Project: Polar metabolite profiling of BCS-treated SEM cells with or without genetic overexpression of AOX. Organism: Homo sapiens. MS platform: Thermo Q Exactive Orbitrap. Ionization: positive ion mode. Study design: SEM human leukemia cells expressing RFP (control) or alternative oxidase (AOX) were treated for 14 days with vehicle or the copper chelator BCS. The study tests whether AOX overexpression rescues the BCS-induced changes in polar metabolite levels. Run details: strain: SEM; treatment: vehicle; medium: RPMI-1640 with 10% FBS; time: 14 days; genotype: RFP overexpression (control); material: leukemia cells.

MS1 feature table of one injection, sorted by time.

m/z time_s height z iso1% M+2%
943.680 1082 2.6e5 - - -
896.277 1082 2.6e5 - - -
372.906 1082 2.6e5 - - -
171.099 1082 2.4e5 - - -
606.292 1082 2.4e5 2 63 -
679.264 1082 2.4e5 - - -
951.731 1082 2.4e5 - - -
72.758 1082 2.3e5 - - -
169.980 1082 2.0e5 - - -
867.249 1082 2.0e5 - - -
854.285 1082 1.9e5 - - -
331.207 1082 1.9e5 - - -
743.755 1082 1.9e5 - - -
911.717 1082 1.8e5 - - -
185.114 1082 1.7e5 - - -
447.344 1082 1.4e5 - - -
551.339 1082 1.4e5 - - -
544.844 1082 1.2e5 - - -
111.055 1082 1.2e5 - - -
100.751 1082 1.0e5 - - -
292.907 1082 9.1e4 - - -
897.750 1083 6.6e5 1 23 -
908.739 1083 5.8e5 - - -
319.902 1083 5.7e5 - - -
793.758 1083 4.9e5 - - -
758.811 1083 4.3e5 - - -
320.903 1083 4.2e5 - - -
994.695 1083 4.1e5 - - -
674.830 1083 4.0e5 - - -
697.314 1083 3.4e5 - - -
930.722 1083 3.4e5 - - -
792.287 1083 3.2e5 - - -
356.911 1083 2.9e5 - - -
686.323 1083 2.8e5 - - -
655.326 1083 2.7e5 - - -
719.297 1083 2.6e5 - - -
624.325 1083 2.4e5 - - -
75.200 1083 2.2e5 - - -
806.722 1083 2.2e5 - - -
862.802 1083 2.2e5 - - -
844.713 1083 2.1e5 - - -
659.271 1083 2.1e5 - - -
593.327 1083 2.0e5 - - -
590.852 1083 1.9e5 - - -
980.259 1083 1.6e5 - - -
273.167 1083 1.5e5 - - -
77.640 1083 1.4e5 - - -
86.974 1083 1.4e5 - - -
89.416 1083 1.4e5 - - -
79.646 1083 1.2e5 - - -
91.420 1083 1.2e5 - - -
751.765 1085 6.8e5 - - -
970.738 1085 6.4e5 - - -
554.809 1085 6.2e5 - - -
824.760 1085 6.0e5 - - -
979.758 1085 5.4e5 - - -
888.732 1085 4.4e5 1 83 -
972.712 1085 4.1e5 - - -
865.276 1085 4.1e5 - - -
817.713 1085 4.0e5 - - -
332.914 1085 3.9e5 - - -
795.730 1085 3.9e5 - - -
170.950 1085 3.6e5 - - -
528.853 1085 3.2e5 - - -
572.819 1085 3.2e5 - - -
477.844 1085 3.2e5 - - -
73.196 1085 3.1e5 - - -
213.145 1085 2.9e5 - - -
435.853 1085 2.9e5 - - -
542.320 1085 2.8e5 - - -
823.289 1085 2.7e5 - - -
761.285 1085 2.6e5 2 98 -
466.853 1085 2.6e5 - - -
635.316 1085 2.5e5 - - -
708.305 1085 2.4e5 2 80 -
845.266 1085 2.4e5 2 84 -
647.778 1085 2.3e5 - - -
712.251 1085 2.3e5 - - -
887.259 1085 2.3e5 - - -
940.245 1085 2.3e5 - - -
239.088 1085 2.1e5 - - -
991.252 1085 1.8e5 - - -
70.315 1085 1.3e5 - - -
209.972 1085 1.2e5 - - -
84.531 1085 1.0e5 - - -
572.801 1086 6.6e5 - - -
601.845 1086 6.2e5 - - -
157.083 1086 6.0e5 - - -
128.945 1086 5.7e5 - - -
784.730 1086 4.4e5 - - -
689.767 1086 4.3e5 - - -
700.760 1086 4.2e5 - - -
128.962 1086 4.1e5 - - -
128.964 1086 3.0e5 - - -
422.883 1086 2.9e5 - - -
70.753 1086 2.8e5 - - -
949.257 1086 2.8e5 - - -
677.304 1086 2.7e5 - - -
898.252 1086 2.6e5 2 60 -
730.289 1086 2.5e5 - - -
626.284 1086 2.5e5 2 76 -
438.831 1086 2.4e5 - - -
77.642 1086 2.3e5 - - -
812.297 1086 2.3e5 - - -
212.032 1086 2.2e5 - - -
722.773 1086 2.0e5 - - -
890.701 1086 2.0e5 - - -
983.703 1086 2.0e5 - - -
441.295 1086 1.9e5 - - -
781.795 1086 1.8e5 - - -
266.943 1086 1.6e5 - - -
84.970 1086 1.6e5 - - -
478.870 1086 1.2e5 - - -
85.219 1086 1.1e5 - - -
91.859 1086 9.8e4 - - -
509.848 1087 5.1e5 - - -
815.741 1087 4.8e5 - - -
762.756 1087 4.8e5 - - -
877.738 1087 4.5e5 - - -
340.901 1087 3.8e5 - - -
837.716 1087 3.5e5 - - -
633.845 1087 3.5e5 - - -
699.762 1087 2.8e5 - - -
955.677 1087 2.8e5 - - -
466.884 1087 2.4e5 - - -
668.290 1087 2.3e5 - - -
753.738 1087 2.3e5 - - -
173.078 1087 2.2e5 - - -
553.312 1087 2.2e5 - - -
657.298 1087 2.2e5 - - -
868.719 1087 2.2e5 - - -
317.914 1087 2.0e5 - - -
865.776 1087 1.9e5 - - -
82.026 1087 1.9e5 - - -
562.326 1087 1.8e5 - - -
142.966 1087 1.8e5 - - -
615.306 1087 1.7e5 - - -
425.286 1087 1.6e5 - - -
234.133 1087 1.6e5 - - -
215.125 1087 1.5e5 - - -
316.919 1089 4.8e5 - - -
919.733 1089 4.6e5 - - -
404.884 1089 3.8e5 - - -
413.264 1089 3.7e5 1 29 -
250.948 1089 3.3e5 - - -
842.791 1089 3.2e5 - - -
527.885 1089 3.2e5 1 43 -
234.076 1089 3.1e5 - - -
856.257 1089 2.9e5 - - -
302.904 1089 2.8e5 - - -
929.253 1089 2.8e5 - - -
814.270 1089 2.5e5 - - -
918.260 1089 2.5e5 - - -
992.722 1089 2.5e5 - - -
971.241 1089 2.4e5 - - -
438.877 1089 2.4e5 - - -
248.930 1089 2.3e5 - - -
876.268 1089 2.3e5 - - -
801.807 1089 2.2e5 - - -
697.815 1089 2.1e5 - - -
316.905 1089 1.8e5 - - -
462.876 1089 1.8e5 - - -
551.839 1089 1.7e5 - - -
969.771 1089 1.6e5 - - -
89.416 1089 1.5e5 - - -
844.719 1089 1.1e5 - - -
465.883 1090 3.4e5 - - -
408.867 1090 1.7e5 - - -
442.898 1090 1.7e5 - - -
933.700 1090 1.6e5 - - -
286.927 1090 1.5e5 - - -
635.817 1090 1.0e5 - - -
965.668 1092 1.8e5 - - -
261.130 1092 1.3e5 - - -
926.779 1092 1.3e5 - - -
896.278 1093 1.8e5 - - -
209.941 1093 1.6e5 - - -
88.112 1093 1.1e5 - - -
378.877 1093 1.0e5 - - -
559.851 1095 2.0e5 - - -
102.127 1095 1.6e5 - - -
750.794 1095 1.4e5 - - -
104.008 1095 1.1e5 - - -
292.907 1095 9.8e4 - - -
121.086 1095 9.7e4 - - -
128.913 1096 4.9e5 - - -
340.897 1096 1.7e5 - - -
129.102 1096 1.2e5 - - -
226.936 1096 1.2e5 - - -
186.943 1096 1.0e5 - - -
112.112 1096 1.0e5 - - -
84.963 1098 2.7e5 - - -
433.328 1098 2.3e5 - - -
90.091 1098 1.2e5 - - -
484.841 1098 9.7e4 - - -
120.055 1098 7.1e4 - - -
239.148 1099 1.4e5 - - -
149.117 1099 1.4e5 - - -
192.138 1099 1.1e5 - - -
101.059 1099 7.4e4 - - -
